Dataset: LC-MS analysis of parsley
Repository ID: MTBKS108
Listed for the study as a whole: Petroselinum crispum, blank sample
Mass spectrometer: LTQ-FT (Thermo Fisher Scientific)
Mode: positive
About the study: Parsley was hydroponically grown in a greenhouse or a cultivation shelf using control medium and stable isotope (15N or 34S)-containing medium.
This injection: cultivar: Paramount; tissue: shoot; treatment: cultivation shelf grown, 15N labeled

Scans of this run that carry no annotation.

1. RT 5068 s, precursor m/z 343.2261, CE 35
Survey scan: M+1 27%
mz_array = { 149.0653, 177.1178, 207.0323, 243.0796, 245.0530, 287.2350, 307.3677, 324.2846, 325.2870 };
intensity_array = { 7, 18, 5, 5, 38, 5, 6, 39, 100 };

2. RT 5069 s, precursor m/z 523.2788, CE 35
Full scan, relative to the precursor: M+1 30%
mz_array = { 337.3281, 504.4553, 505.2911 };
intensity_array = { 100, 8, 13 };

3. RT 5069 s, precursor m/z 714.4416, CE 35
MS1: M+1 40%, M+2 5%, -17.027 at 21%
mz_array = { 315.1973, 337.0146, 346.4165, 389.0676, 497.1542, 514.3321, 516.6277, 537.6353, 615.2968, 626.9214, 633.5815, 650.3074, 652.3176, 661.2628, 678.6133, 679.4633, 695.9339, 697.6478 };
intensity_array = { 41, 38, 48, 30, 60, 29, 32, 33, 28, 49, 29, 33, 37, 62, 29, 36, 100, 66 };

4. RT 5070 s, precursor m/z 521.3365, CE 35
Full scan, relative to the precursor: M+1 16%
mz_array = { 185.1377, 503.3856 };
intensity_array = { 34, 100 };

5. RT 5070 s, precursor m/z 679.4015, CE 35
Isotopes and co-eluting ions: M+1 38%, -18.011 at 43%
mz_array = { 239.1647, 257.1322, 337.4168, 517.4026, 518.9263, 519.5721, 536.9201, 537.5545, 601.3577, 605.6618, 628.5193, 660.6118, 661.4986, 664.3967 };
intensity_array = { 12, 9, 15, 7, 11, 100, 6, 18, 9, 4, 6, 27, 64, 5 };

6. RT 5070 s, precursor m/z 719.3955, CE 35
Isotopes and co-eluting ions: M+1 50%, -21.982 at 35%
mz_array = { 469.3707, 491.4421, 675.6618 };
intensity_array = { 27, 100, 5 };

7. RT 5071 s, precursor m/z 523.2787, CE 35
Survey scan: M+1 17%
mz_array = { 337.3118, 504.4645, 505.3300 };
intensity_array = { 100, 10, 12 };

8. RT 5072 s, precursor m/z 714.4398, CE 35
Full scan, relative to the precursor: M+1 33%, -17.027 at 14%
mz_array = { 317.1709, 324.0551, 433.3564, 462.7889, 497.5051, 527.3417, 536.7816, 537.7546, 541.3457, 554.6052, 581.7874, 638.7608, 654.3864, 655.9025, 668.6451, 678.1453, 695.8807, 696.7515 };
intensity_array = { 44, 27, 42, 38, 34, 37, 29, 43, 79, 62, 58, 61, 32, 94, 65, 30, 100, 57 };

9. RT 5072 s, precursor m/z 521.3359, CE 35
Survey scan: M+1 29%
mz_array = { 185.1412, 503.4172 };
intensity_array = { 29, 100 };

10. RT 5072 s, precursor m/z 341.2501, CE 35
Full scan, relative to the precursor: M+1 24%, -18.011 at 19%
mz_array = { 121.1048, 134.9890, 231.2262, 243.2271, 247.2762, 323.2598 };
intensity_array = { 6, 8, 5, 5, 9, 100 };

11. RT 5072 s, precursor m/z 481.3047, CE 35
mz_array = { 339.3559, 463.4479 };
intensity_array = { 100, 6 };

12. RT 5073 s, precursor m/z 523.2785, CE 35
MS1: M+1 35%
mz_array = { 337.3061, 504.5732, 505.3909 };
intensity_array = { 100, 12, 12 };

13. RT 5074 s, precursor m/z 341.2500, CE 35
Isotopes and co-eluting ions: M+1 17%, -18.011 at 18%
mz_array = { 120.9827, 135.1542, 217.2017, 247.3087, 323.2671 };
intensity_array = { 5, 5, 5, 10, 100 };

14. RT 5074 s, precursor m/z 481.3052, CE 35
mz_array = { 339.3184, 463.1917 };
intensity_array = { 100, 9 };

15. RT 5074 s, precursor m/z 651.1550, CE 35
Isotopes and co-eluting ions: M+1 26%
mz_array = { 271.1473, 433.1777, 519.2264, 565.1208, 633.4713 };
intensity_array = { 100, 7, 69, 6, 6 };

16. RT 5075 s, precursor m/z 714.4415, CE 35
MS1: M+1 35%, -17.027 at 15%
mz_array = { 283.1547, 308.2901, 347.2304, 452.0724, 490.3738, 502.1525, 516.3603, 517.3137, 560.6998, 599.2852, 626.4819, 655.5640, 663.8618, 668.4832, 695.6110, 696.5566, 697.4249, 702.3993 };
intensity_array = { 26, 17, 16, 20, 34, 16, 20, 30, 15, 35, 18, 29, 17, 49, 95, 100, 15, 40 };

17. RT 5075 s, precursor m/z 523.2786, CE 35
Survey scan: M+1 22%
mz_array = { 337.2936, 504.5925, 505.3796 };
intensity_array = { 100, 12, 9 };

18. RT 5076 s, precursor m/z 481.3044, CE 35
mz_array = { 339.3403, 463.3150 };
intensity_array = { 100, 7 };

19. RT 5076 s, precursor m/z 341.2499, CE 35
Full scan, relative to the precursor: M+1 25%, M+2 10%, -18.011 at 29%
mz_array = { 121.1057, 135.0929, 149.0636, 217.1748, 231.1060, 247.2150, 323.2329 };
intensity_array = { 4, 6, 4, 5, 5, 8, 100 };

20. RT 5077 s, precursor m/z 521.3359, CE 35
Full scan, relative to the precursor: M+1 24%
mz_array = { 185.0732, 503.4043 };
intensity_array = { 31, 100 };

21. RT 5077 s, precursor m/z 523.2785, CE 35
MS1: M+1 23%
mz_array = { 337.2927, 504.3640, 505.2712 };
intensity_array = { 100, 12, 18 };

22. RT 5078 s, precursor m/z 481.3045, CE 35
mz_array = { 339.3202, 463.2885 };
intensity_array = { 100, 7 };

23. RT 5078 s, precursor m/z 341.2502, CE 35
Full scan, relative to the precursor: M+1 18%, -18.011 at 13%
mz_array = { 121.0939, 135.1383, 217.1511, 247.2464, 323.2500 };
intensity_array = { 5, 6, 5, 9, 100 };

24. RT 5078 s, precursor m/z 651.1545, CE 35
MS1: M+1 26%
mz_array = { 271.1623, 433.1446, 519.1422, 565.1273, 632.5804, 633.5721 };
intensity_array = { 100, 4, 60, 8, 5, 5 };

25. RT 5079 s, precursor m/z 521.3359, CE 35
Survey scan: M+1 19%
mz_array = { 185.0726, 503.3904 };
intensity_array = { 34, 100 };

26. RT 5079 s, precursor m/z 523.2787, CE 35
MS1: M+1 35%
mz_array = { 185.1227, 337.3872, 504.4519, 505.2996 };
intensity_array = { 4, 100, 14, 19 };

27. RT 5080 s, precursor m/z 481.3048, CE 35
mz_array = { 339.3043, 463.3937 };
intensity_array = { 100, 6 };

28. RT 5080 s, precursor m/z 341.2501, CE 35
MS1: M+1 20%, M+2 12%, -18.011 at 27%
mz_array = { 121.0919, 135.0466, 217.1962, 231.1694, 243.1927, 245.1611, 247.2822, 323.2239 };
intensity_array = { 6, 6, 7, 5, 4, 4, 9, 100 };

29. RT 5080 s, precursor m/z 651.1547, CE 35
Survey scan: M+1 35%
mz_array = { 271.1502, 519.2371, 565.2147, 632.5752, 633.4929 };
intensity_array = { 100, 60, 5, 7, 5 };

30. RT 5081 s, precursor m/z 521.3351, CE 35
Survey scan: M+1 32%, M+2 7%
mz_array = { 185.0335, 503.3818 };
intensity_array = { 27, 100 };

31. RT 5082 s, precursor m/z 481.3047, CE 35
mz_array = { 339.3312, 463.2043 };
intensity_array = { 100, 13 };

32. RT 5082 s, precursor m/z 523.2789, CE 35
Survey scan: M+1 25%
mz_array = { 337.3264, 504.4442, 505.3929 };
intensity_array = { 100, 12, 18 };

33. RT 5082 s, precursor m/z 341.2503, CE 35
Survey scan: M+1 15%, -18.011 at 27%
mz_array = { 121.0918, 135.0303, 149.0333, 217.1223, 231.2107, 245.1389, 247.2270, 305.2483, 323.2494 };
intensity_array = { 5, 7, 5, 8, 5, 5, 8, 4, 100 };

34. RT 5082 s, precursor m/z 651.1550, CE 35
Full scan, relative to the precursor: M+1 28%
mz_array = { 271.1543, 433.1588, 519.1860, 565.1785, 632.6193, 633.5638 };
intensity_array = { 100, 6, 61, 7, 4, 5 };

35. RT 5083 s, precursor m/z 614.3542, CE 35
mz_array = { 352.0211, 384.3600, 385.3145, 423.1739, 441.4393, 445.1342, 471.2339, 482.4716, 516.3757, 517.3956, 540.8822, 542.4379, 543.3986, 551.5821, 586.6434, 587.5035, 595.3835, 596.4465 };
intensity_array = { 12, 11, 18, 9, 9, 9, 19, 8, 8, 85, 10, 34, 100, 9, 14, 18, 38, 33 };

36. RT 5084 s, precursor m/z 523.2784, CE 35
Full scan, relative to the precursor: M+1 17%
mz_array = { 337.3016, 504.5840, 505.3187 };
intensity_array = { 100, 13, 15 };

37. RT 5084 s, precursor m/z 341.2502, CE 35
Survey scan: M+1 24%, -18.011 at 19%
mz_array = { 120.9918, 135.0068, 217.2019, 247.1569, 305.2803, 323.2636 };
intensity_array = { 6, 7, 6, 8, 4, 100 };

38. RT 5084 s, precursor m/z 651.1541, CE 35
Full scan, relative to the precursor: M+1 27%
mz_array = { 271.0880, 433.2523, 519.1727, 565.2871, 633.4744 };
intensity_array = { 100, 4, 65, 5, 6 };

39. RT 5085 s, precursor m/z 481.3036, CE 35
mz_array = { 339.3317, 463.4238 };
intensity_array = { 100, 10 };

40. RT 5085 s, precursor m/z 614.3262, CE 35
mz_array = { 325.2207, 384.1260, 385.2036, 445.1649, 466.1675, 470.4877, 516.1339, 517.4515, 533.4521, 542.4365, 543.4387, 550.6891, 555.0150, 568.6113, 587.4044, 595.5370, 596.3125, 597.3456 };
intensity_array = { 10, 10, 29, 9, 9, 11, 26, 67, 12, 29, 100, 9, 13, 10, 18, 54, 36, 12 };

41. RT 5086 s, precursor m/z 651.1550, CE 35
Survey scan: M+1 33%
mz_array = { 271.0860, 433.0930, 475.2846, 519.1964, 565.1154, 632.4300 };
intensity_array = { 100, 7, 5, 56, 5, 5 };

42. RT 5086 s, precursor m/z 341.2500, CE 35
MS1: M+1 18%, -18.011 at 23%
mz_array = { 120.9720, 135.0671, 217.1453, 231.2308, 245.2915, 323.2360 };
intensity_array = { 6, 8, 6, 4, 5, 100 };

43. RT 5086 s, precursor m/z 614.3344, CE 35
mz_array = { 285.1408, 352.2159, 385.2262, 425.8115, 513.4694, 516.4166, 517.4749, 542.8316, 543.5336, 564.2819, 567.6888, 569.5015, 570.5875, 581.3809, 587.5583, 595.6307, 596.5414, 597.4716 };
intensity_array = { 15, 21, 18, 20, 16, 37, 66, 46, 79, 14, 28, 19, 20, 15, 28, 100, 61, 19 };

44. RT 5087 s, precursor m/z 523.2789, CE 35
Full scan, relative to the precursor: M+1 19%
mz_array = { 185.0374, 337.3251, 504.4349, 505.4456 };
intensity_array = { 7, 100, 16, 19 };

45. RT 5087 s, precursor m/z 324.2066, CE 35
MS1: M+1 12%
mz_array = { 268.2010 };
intensity_array = { 100 };

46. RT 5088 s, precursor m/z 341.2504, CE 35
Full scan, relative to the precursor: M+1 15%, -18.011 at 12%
mz_array = { 121.0893, 135.1261, 149.1400, 217.1418, 231.2545, 247.2889, 323.2569 };
intensity_array = { 5, 7, 5, 6, 5, 8, 100 };

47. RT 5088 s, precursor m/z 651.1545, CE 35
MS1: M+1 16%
mz_array = { 271.0891, 433.1548, 519.1511, 565.1330, 632.7205 };
intensity_array = { 100, 4, 61, 6, 6 };

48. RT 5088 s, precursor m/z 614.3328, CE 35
mz_array = { 369.4222, 385.2684, 429.9582, 451.2918, 466.3799, 471.4164, 479.1692, 516.5593, 517.5259, 521.2250, 540.5250, 542.4208, 543.3897, 567.4506, 571.3679, 587.3284, 595.5587, 596.5982 };
intensity_array = { 28, 26, 23, 21, 25, 32, 21, 23, 58, 19, 18, 20, 77, 24, 19, 42, 100, 55 };

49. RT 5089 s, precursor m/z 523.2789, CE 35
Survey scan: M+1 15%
mz_array = { 185.0632, 337.3222, 504.3994, 505.2729 };
intensity_array = { 6, 100, 17, 24 };

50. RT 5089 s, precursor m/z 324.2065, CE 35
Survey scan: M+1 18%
mz_array = { 268.1496 };
intensity_array = { 100 };

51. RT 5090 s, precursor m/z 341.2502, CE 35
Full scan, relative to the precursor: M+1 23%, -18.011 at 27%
mz_array = { 121.0876, 135.0141, 217.1710, 231.0771, 247.2866, 305.2813, 323.2359 };
intensity_array = { 4, 7, 5, 4, 7, 5, 100 };

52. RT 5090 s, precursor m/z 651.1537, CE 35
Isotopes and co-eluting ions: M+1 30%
mz_array = { 271.1420, 433.1836, 519.1816, 565.2001, 632.4893 };
intensity_array = { 100, 6, 56, 5, 5 };

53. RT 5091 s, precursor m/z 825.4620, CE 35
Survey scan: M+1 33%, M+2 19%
mz_array = { 261.2800, 548.8286, 569.5839, 599.5378, 653.4362, 669.8143, 685.6545, 689.0663, 735.5266, 758.2372, 778.9596, 786.6503, 789.3494, 790.3434, 794.4206, 806.1323, 806.9945, 807.6062 };
intensity_array = { 22, 31, 18, 59, 27, 29, 19, 20, 21, 30, 27, 26, 66, 19, 27, 47, 38, 100 };

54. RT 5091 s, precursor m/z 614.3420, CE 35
mz_array = { 419.1740, 441.8705, 469.4327, 511.5479, 516.3170, 517.3408, 542.3244, 543.3779, 550.4261, 553.3442, 555.4680, 570.4633, 578.5798, 584.5127, 590.6843, 595.5295, 596.4392, 599.5618 };
intensity_array = { 12, 17, 12, 13, 12, 17, 25, 42, 13, 13, 29, 12, 14, 15, 21, 93, 100, 17 };

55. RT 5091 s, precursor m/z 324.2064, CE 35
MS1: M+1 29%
mz_array = { 268.1629 };
intensity_array = { 100 };

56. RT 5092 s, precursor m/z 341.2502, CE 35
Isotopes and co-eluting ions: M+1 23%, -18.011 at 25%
mz_array = { 121.0644, 135.1008, 149.1088, 217.1580, 231.2088, 245.1570, 247.2190, 323.2320 };
intensity_array = { 5, 6, 4, 6, 5, 4, 8, 100 };

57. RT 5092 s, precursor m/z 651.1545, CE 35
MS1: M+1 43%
mz_array = { 271.0895, 433.1539, 475.0708, 519.1346, 565.1169, 632.7305, 633.6108 };
intensity_array = { 100, 7, 4, 65, 4, 6, 4 };

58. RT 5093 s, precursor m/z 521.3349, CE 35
mz_array = { 185.1199, 502.9134, 503.5934 };
intensity_array = { 31, 12, 100 };

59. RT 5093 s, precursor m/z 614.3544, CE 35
mz_array = { 195.2081, 415.4282, 497.0887, 503.2392, 504.1613, 521.4399, 522.7403, 541.6370, 542.9305, 557.7977, 567.5246, 568.1939, 569.4359, 586.3624, 587.5468, 595.4655, 596.3915, 597.1927 };
intensity_array = { 10, 14, 9, 15, 11, 9, 13, 13, 27, 11, 12, 13, 18, 11, 9, 100, 29, 17 };

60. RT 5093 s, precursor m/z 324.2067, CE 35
mz_array = { 268.1785 };
intensity_array = { 100 };

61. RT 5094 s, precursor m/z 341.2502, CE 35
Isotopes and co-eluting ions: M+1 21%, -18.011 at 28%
mz_array = { 121.1262, 135.1382, 217.0573, 231.2444, 247.2407, 323.2905 };
intensity_array = { 5, 6, 6, 5, 7, 100 };

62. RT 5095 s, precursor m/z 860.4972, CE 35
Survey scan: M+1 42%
mz_array = { 413.4861, 501.5168, 541.0066, 543.2889, 551.5003, 565.6382, 568.2149, 606.7799, 645.5665, 671.4673, 719.8284, 773.5941, 794.8671, 832.6842, 837.0449, 841.6274, 842.5466, 856.0845 };
intensity_array = { 27, 100, 21, 23, 70, 46, 31, 47, 34, 32, 24, 46, 34, 34, 45, 71, 31, 42 };

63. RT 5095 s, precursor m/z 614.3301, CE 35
mz_array = { 275.2834, 380.8134, 516.2831, 526.3044, 539.5352, 543.5063, 550.9955, 554.6565, 564.0933, 567.4207, 568.4621, 570.3551, 578.4888, 587.3376, 590.8627, 595.4818, 596.4257, 597.4052 };
intensity_array = { 15, 17, 21, 14, 14, 46, 25, 17, 18, 23, 24, 16, 26, 14, 16, 100, 74, 25 };

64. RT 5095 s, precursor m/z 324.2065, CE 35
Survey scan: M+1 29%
mz_array = { 268.1722 };
intensity_array = { 100 };

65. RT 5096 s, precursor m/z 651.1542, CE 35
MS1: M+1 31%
mz_array = { 271.0850, 433.2593, 519.1611, 632.6600, 633.5790 };
intensity_array = { 100, 5, 63, 6, 7 };

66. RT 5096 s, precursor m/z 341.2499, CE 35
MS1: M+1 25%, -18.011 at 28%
mz_array = { 121.0436, 135.0790, 217.1460, 231.1631, 247.2751, 305.2285, 323.2415 };
intensity_array = { 6, 6, 5, 5, 7, 5, 100 };

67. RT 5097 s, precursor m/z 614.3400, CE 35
mz_array = { 287.2510, 295.2123, 303.2443, 369.1981, 441.3093, 459.1464, 506.5549, 529.2277, 543.4522, 554.6319, 568.3044, 570.4128, 571.5402, 577.4940, 583.1152, 595.5803, 596.6103, 599.0860 };
intensity_array = { 10, 10, 10, 10, 12, 9, 10, 9, 32, 15, 10, 12, 14, 13, 8, 64, 100, 12 };

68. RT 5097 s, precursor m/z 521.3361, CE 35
mz_array = { 185.0686, 503.4059 };
intensity_array = { 36, 100 };

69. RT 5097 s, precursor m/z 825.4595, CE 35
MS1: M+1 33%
mz_array = { 325.0751, 332.9991, 497.4204, 507.5803, 543.4833, 561.2148, 569.4147, 597.9152, 599.4999, 679.4384, 705.5041, 752.1179, 763.4027, 767.5192, 779.1242, 789.7850, 806.9881, 807.6325 };
intensity_array = { 45, 32, 41, 33, 40, 29, 31, 29, 100, 49, 41, 37, 33, 41, 54, 71, 36, 43 };

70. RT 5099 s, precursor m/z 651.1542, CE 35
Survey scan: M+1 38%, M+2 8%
mz_array = { 271.1588, 433.4197, 475.2842, 519.1790, 565.1758, 632.4941, 633.5777 };
intensity_array = { 100, 5, 4, 58, 5, 6, 8 };

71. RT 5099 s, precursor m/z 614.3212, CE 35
mz_array = { 309.1860, 418.4144, 441.9177, 498.8029, 521.3447, 533.5170, 541.3643, 542.2920, 569.4846, 577.8304, 578.5245, 579.4398, 583.4691, 591.3187, 595.3105, 596.0828, 596.7082, 597.3196 };
intensity_array = { 11, 12, 16, 19, 12, 15, 28, 12, 18, 13, 14, 11, 13, 17, 40, 100, 32, 16 };

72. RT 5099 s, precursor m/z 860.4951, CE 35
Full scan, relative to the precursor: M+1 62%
mz_array = { 347.1534, 501.4781, 535.3695, 549.3672, 550.3669, 551.5939, 645.5861, 697.2272, 711.7471, 747.7297, 759.4787, 773.6893, 781.9342, 814.3553, 831.5991, 832.5971, 841.9543, 843.5759 };
intensity_array = { 47, 79, 70, 43, 49, 100, 46, 56, 32, 37, 39, 49, 33, 67, 79, 44, 87, 41 };

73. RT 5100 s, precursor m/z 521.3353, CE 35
mz_array = { 185.1400, 503.4102 };
intensity_array = { 39, 100 };

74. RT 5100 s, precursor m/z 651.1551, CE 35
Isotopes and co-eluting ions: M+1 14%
mz_array = { 271.1859, 433.2629, 475.2866, 519.1736, 565.0884 };
intensity_array = { 100, 6, 5, 52, 6 };
